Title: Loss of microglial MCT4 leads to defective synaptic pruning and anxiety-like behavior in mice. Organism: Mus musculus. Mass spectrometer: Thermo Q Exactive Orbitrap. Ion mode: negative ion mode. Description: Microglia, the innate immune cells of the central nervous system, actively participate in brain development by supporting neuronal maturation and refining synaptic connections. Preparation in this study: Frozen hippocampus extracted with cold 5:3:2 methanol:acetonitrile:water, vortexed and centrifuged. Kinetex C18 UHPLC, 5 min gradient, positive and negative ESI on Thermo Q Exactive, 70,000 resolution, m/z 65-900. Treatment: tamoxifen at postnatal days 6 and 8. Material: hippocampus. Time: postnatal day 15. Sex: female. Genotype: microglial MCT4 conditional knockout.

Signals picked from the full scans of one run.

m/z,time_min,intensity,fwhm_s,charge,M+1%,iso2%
135.898,3.88,8.4e3,5,-,-,-
347.058,3.88,8.3e3,10,-,-,-
66.016,3.88,7.5e3,12,-,-,-
151.039,3.88,5.9e3,2,-,-,-
137.939,3.89,9.4e4,8,-,-,-
240.081,3.89,2.3e4,15,-,-,-
125.899,3.89,2.2e4,5,-,-,-
242.859,3.89,2.0e4,13,-,-,-
136.963,3.89,1.9e4,2,-,-,-
177.902,3.89,1.2e4,12,-,-,-
239.860,3.89,1.2e4,10,-,-,-
80.973,3.89,1.0e4,6,-,-,-
125.927,3.89,1.0e4,7,-,-,-
241.860,3.89,7.4e3,16,-,-,-
100.924,3.89,6.8e3,8,-,-,-
117.931,3.89,6.5e3,15,-,-,-
194.936,3.89,6.0e3,3,-,-,-
134.899,3.89,4.6e4,7,-,-,-
194.901,3.89,4.0e4,7,-,-,-
136.897,3.89,3.6e4,5,-,-,-
297.827,3.89,3.1e4,12,-,-,-
323.028,3.89,2.3e4,15,-,-,-
98.972,3.89,2.2e4,17,-,-,-
376.800,3.89,2.2e4,7,-,-,-
426.022,3.89,1.8e4,10,-,-,-
135.030,3.89,1.6e4,2,-,-,-
232.939,3.89,1.3e4,12,-,-,-
184.985,3.89,1.1e4,12,-,-,-
244.861,3.89,1.0e4,9,-,-,-
241.081,3.89,9.3e3,7,-,-,-
375.804,3.89,8.9e3,7,-,-,-
235.871,3.89,7.3e3,9,-,-,-
227.004,3.89,5.8e3,3,-,-,-
450.785,3.89,5.3e3,5,-,-,-
178.883,3.90,4.2e4,10,-,-,-
320.836,3.90,1.7e4,12,-,-,-
236.861,3.90,1.3e4,14,-,-,-
363.034,3.90,8.3e3,9,-,-,-
372.808,3.91,5.2e4,15,1,38,-
259.022,3.91,3.6e4,16,-,-,-
229.011,3.91,2.1e4,10,-,-,-
314.784,3.91,2.0e4,12,-,-,-
319.837,3.91,1.0e4,7,-,-,-
314.838,3.91,9.9e3,11,-,-,-
238.859,3.91,9.6e3,7,-,-,-
158.924,3.91,9.1e3,10,-,-,-
135.044,3.91,8.8e3,4,-,-,-
119.931,3.91,7.7e3,16,-,-,-
322.839,3.91,7.7e3,10,-,-,-
403.008,3.91,6.6e3,7,-,-,-
278.809,3.91,6.3e3,9,-,-,-
242.866,3.91,5.2e3,17,-,-,-
146.045,3.91,8.2e4,26,1,7,-
176.935,3.91,7.9e4,10,-,-,-
346.055,3.91,7.4e4,13,-,-,-
194.945,3.91,7.4e4,9,-,-,-
218.852,3.91,7.1e4,17,-,-,-
171.005,3.91,6.0e4,16,-,-,-
227.201,3.91,4.3e4,7,-,-,-
197.894,3.91,4.1e4,11,-,-,-
362.050,3.91,3.7e4,13,-,-,-
241.074,3.91,3.4e4,12,-,-,-
454.776,3.91,2.7e4,9,1,37,28
288.929,3.91,2.2e4,19,-,-,-
276.820,3.91,2.1e4,15,-,-,-
112.050,3.91,2.0e4,34,-,-,-
275.871,3.91,1.8e4,10,-,-,-
394.755,3.91,1.8e4,11,-,-,-
180.899,3.91,1.8e4,10,-,-,-
167.019,3.91,1.5e4,11,-,-,-
255.900,3.91,1.4e4,9,-,-,-
176.942,3.91,1.3e4,10,-,-,-
322.044,3.91,1.3e4,7,-,-,-
319.043,3.91,1.2e4,7,-,-,-
300.101,3.91,1.2e4,3,-,-,-
395.756,3.91,1.0e4,8,-,-,-
134.902,3.91,9.7e3,9,-,-,-
162.102,3.91,9.5e3,13,-,-,-
198.893,3.91,8.5e3,6,-,-,-
134.942,3.91,8.2e3,8,-,-,-
442.016,3.91,7.8e3,3,-,-,-
270.931,3.91,7.4e3,11,-,-,-
184.954,3.91,5.4e3,6,-,-,-
191.019,3.92,8.7e4,10,-,-,-
377.013,3.92,1.6e4,11,-,-,-
452.781,3.92,1.5e4,9,-,-,-
237.988,3.92,1.4e4,6,-,-,-
317.837,3.92,1.0e4,12,-,-,-
277.820,3.92,6.6e3,12,-,-,-
140.985,3.93,8.1e4,4,-,-,-
215.859,3.93,1.4e4,17,-,-,-
239.936,3.93,1.2e4,9,-,-,-
445.016,3.93,9.8e3,8,-,-,-
375.796,3.93,8.0e3,3,-,-,-
241.870,3.93,7.6e3,31,-,-,-
240.858,3.94,1.4e4,5,-,-,-
234.941,3.94,1.3e4,8,-,-,-
200.985,3.94,6.5e3,20,-,-,-
339.002,3.94,4.7e3,4,-,-,-
132.945,3.94,2.0e4,10,-,-,-
175.945,3.94,1.6e4,15,-,-,-
318.836,3.94,1.3e4,13,-,-,-
200.942,3.94,6.8e3,7,-,-,-
116.923,3.95,2.1e4,4,-,-,-
144.976,3.95,2.0e4,7,-,-,-
216.861,3.95,7.3e3,10,-,-,-
345.024,3.95,6.5e3,8,-,-,-
108.055,3.95,6.1e3,3,-,-,-
374.796,3.96,2.2e4,8,-,-,-
125.899,3.96,1.3e4,4,-,-,-
419.987,3.96,6.0e3,7,-,-,-
100.990,3.96,5.9e3,13,-,-,-
302.051,3.96,4.5e3,8,-,-,-
192.022,3.97,5.4e3,8,-,-,-
125.059,3.97,5.1e3,5,-,-,-
219.858,3.97,4.9e3,4,-,-,-
241.059,3.98,9.5e3,15,-,-,-
243.872,3.98,4.5e3,4,-,-,-
216.944,3.98,4.4e3,8,-,-,-
237.098,3.99,5.0e3,4,-,-,-
196.975,3.99,4.6e3,3,-,-,-
136.963,4.01,8.8e3,6,-,-,-
78.965,4.01,5.3e3,5,-,-,-
319.918,4.01,4.8e3,12,-,-,-
83.049,4.02,3.3e3,3,-,-,-
193.910,4.03,5.2e3,14,-,-,-
158.897,4.04,3.7e3,5,-,-,-
78.965,4.05,5.3e3,5,-,-,-
85.006,4.05,4.9e3,11,-,-,-
451.839,4.05,4.1e3,4,-,-,-
144.110,4.05,4.1e3,4,-,-,-
273.966,4.06,5.4e4,19,-,-,-
116.932,4.06,3.2e4,5,-,-,-
144.976,4.06,1.3e4,9,-,-,-
97.974,4.06,6.3e3,18,-,-,-
292.946,4.06,5.8e3,12,-,-,-
301.907,4.06,5.5e3,7,-,-,-
353.882,4.06,5.4e3,8,-,-,-
294.848,4.06,4.9e3,3,-,-,-
342.798,4.07,4.2e4,11,-,-,-
194.896,4.07,1.3e4,11,-,-,-
356.881,4.07,7.8e3,13,-,-,-
158.949,4.07,6.8e3,25,-,-,-
354.880,4.07,4.8e3,9,-,-,-
294.885,4.07,4.1e3,4,-,-,-
338.066,4.07,3.3e3,6,-,-,-
175.952,4.08,4.6e3,6,-,-,-
197.909,4.08,4.0e3,6,-,-,-
201.076,4.08,3.6e3,10,-,-,-
355.881,4.08,3.5e3,4,-,-,-
244.939,4.08,2.4e4,20,-,-,-
119.060,4.08,8.5e3,27,-,-,-
271.971,4.08,4.8e3,4,-,-,-
352.881,4.08,4.3e3,4,-,-,-
338.794,4.09,8.9e4,12,-,-,-
112.954,4.09,8.7e3,16,-,-,-
396.761,4.09,6.4e3,6,-,-,-
292.890,4.09,5.7e3,11,-,-,-
401.761,4.09,4.1e3,6,-,-,-
111.044,4.09,3.2e3,7,-,-,-
337.796,4.10,7.6e4,11,-,-,-
339.796,4.10,5.9e4,10,-,-,-
397.762,4.10,1.1e4,9,-,-,-
398.761,4.10,9.5e3,8,-,-,-
142.981,4.10,5.6e3,13,-,-,-
334.797,4.11,6.5e4,12,1,20,72
343.797,4.11,8.3e3,11,-,-,-
399.762,4.13,5.8e3,10,-,-,-
172.949,4.13,3.0e3,6,-,-,-
97.039,4.13,7.2e4,9,-,-,-
400.762,4.13,1.4e4,8,-,-,-
394.764,4.13,6.6e3,6,-,-,-
402.763,4.13,5.6e3,4,-,-,-
299.911,4.13,3.7e3,6,-,-,-
108.055,4.14,8.3e3,17,-,-,-
154.994,4.14,4.9e3,16,-,-,-
151.039,4.14,4.1e3,8,-,-,-
242.079,4.14,3.5e3,4,-,-,-
68.013,4.15,8.7e4,6,-,-,-
142.974,4.15,1.3e4,19,-,-,-
92.032,4.15,8.9e3,37,-,-,-
210.930,4.15,7.1e3,10,-,-,-
137.071,4.15,3.5e3,8,-,-,-
130.058,4.15,3.3e3,8,-,-,-
194.914,4.16,1.2e4,7,-,-,-
290.893,4.16,8.6e3,5,-,-,-
146.071,4.16,7.0e3,19,-,-,-
155.007,4.16,4.4e3,31,-,-,-
142.040,4.16,3.7e3,4,-,-,-
124.006,4.16,3.3e3,5,-,-,-
227.004,4.17,4.9e3,5,-,-,-
185.081,4.17,4.8e3,26,-,-,-
116.078,4.17,4.5e3,12,-,-,-
318.847,4.17,4.2e3,5,-,-,-
194.917,4.17,4.0e3,3,-,-,-
83.026,4.17,3.5e3,3,-,-,-
273.883,4.18,3.4e4,20,-,-,-
121.050,4.18,1.1e4,24,-,-,-
157.051,4.18,1.0e4,11,-,-,-
270.888,4.18,9.1e3,10,-,-,-
162.066,4.18,8.6e3,14,-,-,-
147.066,4.18,6.8e3,19,-,-,-
171.066,4.18,6.6e3,17,-,-,-
154.927,4.18,5.6e3,11,-,-,-
83.049,4.18,4.2e3,7,-,-,-
351.860,4.18,4.1e3,4,-,-,-
180.077,4.18,2.9e3,4,-,-,-
132.055,4.19,3.2e4,17,-,-,-
144.055,4.19,6.8e3,21,-,-,-
178.876,4.19,6.4e3,17,-,-,-
207.998,4.19,5.9e3,9,-,-,-
177.077,4.19,5.1e3,9,-,-,-
134.071,4.19,5.0e3,17,-,-,-
154.995,4.19,4.7e3,22,-,-,-
178.972,4.20,4.5e4,10,-,-,-
142.995,4.20,1.8e4,9,-,-,-
145.051,4.20,1.5e4,14,-,-,-
200.954,4.20,1.3e4,8,-,-,-
196.928,4.20,1.2e4,18,-,-,-
222.014,4.20,7.5e3,9,-,-,-
144.976,4.20,6.7e3,9,-,-,-
261.853,4.20,4.5e3,13,-,-,-
256.846,4.20,3.0e3,6,-,-,-
107.035,4.20,2.2e4,16,-,-,-
136.961,4.20,1.2e4,18,-,-,-
131.035,4.20,1.1e4,8,-,-,-
138.909,4.20,1.1e4,10,-,-,-
220.913,4.20,1.1e4,9,-,-,-
149.046,4.20,9.3e3,11,-,-,-
291.007,4.20,4.7e3,5,-,-,-
189.077,4.20,4.5e3,24,-,-,-
107.037,4.20,4.0e3,9,-,-,-
322.873,4.20,3.8e3,13,-,-,-
162.959,4.21,5.1e4,8,-,-,-
204.970,4.21,3.4e4,7,-,-,-
100.998,4.21,3.0e4,2,-,-,-
246.981,4.21,1.5e4,7,-,-,-
369.021,4.21,8.6e3,12,-,-,-
276.942,4.21,7.6e3,11,-,-,-
258.986,4.21,7.3e3,8,-,-,-
198.931,4.21,6.1e3,10,-,-,-
222.926,4.21,5.8e3,5,-,-,-
200.910,4.21,5.7e3,11,-,-,-
184.915,4.21,4.8e3,10,-,-,-
112.002,4.21,4.2e3,3,-,-,-
272.958,4.21,4.0e3,4,-,-,-
234.932,4.21,4.0e3,6,-,-,-
322.948,4.21,3.5e3,4,-,-,-
183.875,4.21,3.3e3,6,-,-,-
268.942,4.21,3.2e3,5,-,-,-
166.993,4.22,5.0e4,8,-,-,-
181.008,4.22,4.2e4,8,-,-,-
152.977,4.22,2.8e4,8,-,-,-
156.920,4.22,2.8e4,18,-,-,-
198.965,4.22,2.7e4,8,-,-,-
190.954,4.22,2.7e4,7,-,-,-
232.965,4.22,2.5e4,6,-,-,-
188.938,4.22,2.5e4,8,-,-,-
184.949,4.22,2.4e4,9,-,-,-
240.945,4.22,2.2e4,18,-,-,-
218.949,4.22,2.1e4,7,-,-,-
223.019,4.22,2.0e4,8,-,-,-
209.003,4.22,1.9e4,7,-,-,-
214.939,4.22,1.9e4,18,-,-,-
194.988,4.22,1.6e4,8,-,-,-
182.988,4.22,1.6e4,19,-,-,-
178.978,4.22,1.5e4,17,-,-,-
200.944,4.22,1.3e4,16,-,-,-
164.963,4.22,1.1e4,17,-,-,-
244.970,4.22,9.8e3,8,-,-,-
116.971,4.22,9.1e3,9,-,-,-
168.027,4.22,8.9e3,18,-,-,-
150.961,4.22,7.2e3,7,-,-,-
206.897,4.22,6.9e3,8,-,-,-
181.875,4.22,6.8e3,13,-,-,-
196.022,4.22,6.5e3,11,-,-,-
256.957,4.22,6.1e3,11,-,-,-
260.975,4.22,6.1e3,9,-,-,-
234.981,4.22,5.6e3,5,-,-,-
96.971,4.22,5.4e3,11,-,-,-
276.991,4.22,4.9e3,5,-,-,-
244.874,4.22,4.8e3,8,-,-,-
244.896,4.22,3.3e3,4,-,-,-
164.956,4.23,3.6e4,9,-,-,-
228.931,4.23,1.9e4,8,-,-,-
178.902,4.23,1.6e4,8,-,-,-
118.950,4.23,1.5e4,12,-,-,-
136.967,4.23,8.1e3,18,-,-,-
102.955,4.23,8.0e3,8,-,-,-
128.979,4.23,7.8e3,11,-,-,-
144.922,4.23,7.3e3,12,-,-,-
278.931,4.23,6.8e3,11,-,-,-
224.915,4.23,6.6e3,11,-,-,-
248.996,4.23,6.1e3,5,-,-,-
282.957,4.23,5.9e3,4,-,-,-
180.951,4.23,5.5e3,10,-,-,-
186.938,4.23,5.3e3,7,-,-,-
258.852,4.23,4.5e3,14,-,-,-
192.957,4.23,3.8e3,3,-,-,-
294.903,4.23,3.8e3,5,-,-,-
137.054,4.23,3.7e3,12,-,-,-
157.920,4.23,3.6e3,5,-,-,-
233.154,4.23,3.4e3,9,-,-,-
146.965,4.24,1.6e4,10,-,-,-
118.941,4.24,1.0e4,24,-,-,-
166.956,4.24,8.5e3,7,-,-,-
168.972,4.24,8.2e3,10,-,-,-
158.943,4.24,8.1e3,8,-,-,-
164.977,4.24,7.1e3,8,-,-,-
230.955,4.24,5.0e3,11,-,-,-
142.061,4.24,4.4e3,4,-,-,-
101.979,4.24,3.5e3,5,-,-,-
254.961,4.25,4.8e4,20,-,-,-
177.982,4.25,8.9e3,15,-,-,-
175.061,4.25,8.7e3,18,-,-,-
246.960,4.25,5.8e3,7,-,-,-
256.926,4.25,4.7e3,4,-,-,-
286.973,4.25,4.3e3,7,-,-,-
195.938,4.25,4.3e3,24,-,-,-
242.941,4.25,4.0e3,14,-,-,-
305.023,4.25,3.7e3,4,-,-,-
300.912,4.25,3.7e3,10,-,-,-
154.011,4.25,3.3e3,4,-,-,-
270.942,4.25,8.5e3,8,-,-,-
236.921,4.25,7.3e3,8,-,-,-
256.854,4.25,6.7e3,18,-,-,-
128.958,4.26,5.3e3,13,-,-,-
262.927,4.26,5.0e3,6,-,-,-
186.876,4.26,5.0e3,14,-,-,-
174.933,4.26,4.7e3,13,-,-,-
138.997,4.26,4.5e3,18,-,-,-
156.954,4.27,2.9e4,17,-,-,-
184.874,4.27,7.6e3,18,-,-,-
274.906,4.27,7.0e3,22,-,-,-
99.055,4.27,5.2e3,7,-,-,-
242.867,4.27,3.6e3,12,-,-,-
262.818,4.27,3.3e3,3,-,-,-
262.852,4.28,9.2e3,18,-,-,-
255.960,4.28,5.0e3,14,-,-,-
235.871,4.28,4.5e3,11,-,-,-
176.928,4.28,3.9e3,5,-,-,-
259.853,4.29,7.9e3,16,-,-,-
314.927,4.29,6.5e3,20,-,-,-
182.874,4.29,6.4e3,9,-,-,-
176.894,4.29,4.7e3,19,-,-,-
264.854,4.29,4.6e3,17,-,-,-
199.133,4.29,3.4e3,7,-,-,-
116.923,4.30,8.6e3,6,-,-,-
260.852,4.30,7.0e3,18,-,-,-
192.077,4.30,4.3e3,11,-,-,-
100.932,4.30,3.8e3,10,-,-,-
177.902,4.31,3.2e3,5,-,-,-
233.978,4.31,3.1e3,5,-,-,-
116.932,4.32,6.3e3,5,-,-,-
262.927,4.33,3.7e3,3,-,-,-
169.122,4.33,2.8e3,4,-,-,-
83.026,4.34,3.8e3,5,-,-,-
154.995,4.34,3.2e3,5,-,-,-
233.924,4.35,3.6e3,12,-,-,-
176.942,4.36,3.8e3,6,-,-,-
142.981,4.37,5.1e3,17,-,-,-
78.965,4.37,4.4e3,30,-,-,-
82.016,4.37,3.5e3,3,-,-,-
184.072,4.37,2.9e3,6,-,-,-
96.044,4.37,2.8e3,4,-,-,-
135.030,4.38,7.8e3,10,-,-,-
93.044,4.38,3.1e3,7,-,-,-
118.013,4.38,2.6e3,4,-,-,-
128.958,4.39,3.3e3,10,-,-,-
128.070,4.39,3.1e3,5,-,-,-
180.951,4.39,3.0e3,9,-,-,-
139.014,4.39,2.7e3,5,-,-,-
103.013,4.40,7.5e4,16,-,-,-
194.897,4.40,4.8e3,16,-,-,-
229.011,4.40,4.2e3,6,-,-,-
270.860,4.40,3.9e3,8,-,-,-
101.979,4.40,3.6e3,2,-,-,-
125.071,4.40,2.9e3,8,-,-,-
116.932,4.41,6.9e3,15,-,-,-
176.928,4.41,3.4e3,9,-,-,-
130.956,4.41,3.1e3,5,-,-,-
192.077,4.41,2.8e3,6,-,-,-
233.154,4.42,3.6e3,5,-,-,-
80.000,4.43,6.3e3,9,-,-,-
272.860,4.43,4.4e3,17,-,-,-
292.946,4.43,3.7e3,7,-,-,-
118.003,4.43,3.5e3,4,-,-,-
187.071,4.43,3.4e3,10,-,-,-
141.021,4.43,3.0e3,3,-,-,-
100.998,4.44,5.7e4,3,-,-,-
151.039,4.44,3.7e3,31,-,-,-
200.985,4.44,3.3e3,11,-,-,-
154.935,4.44,2.9e3,4,-,-,-
123.030,4.44,2.9e3,5,-,-,-
167.982,4.44,2.8e3,4,-,-,-
91.029,4.47,9.2e4,13,-,-,-
96.959,4.47,7.0e4,2,-,-,-
136.039,4.47,4.1e3,15,-,-,-
153.021,4.47,3.5e3,4,-,-,-
190.887,4.47,2.7e3,9,-,-,-
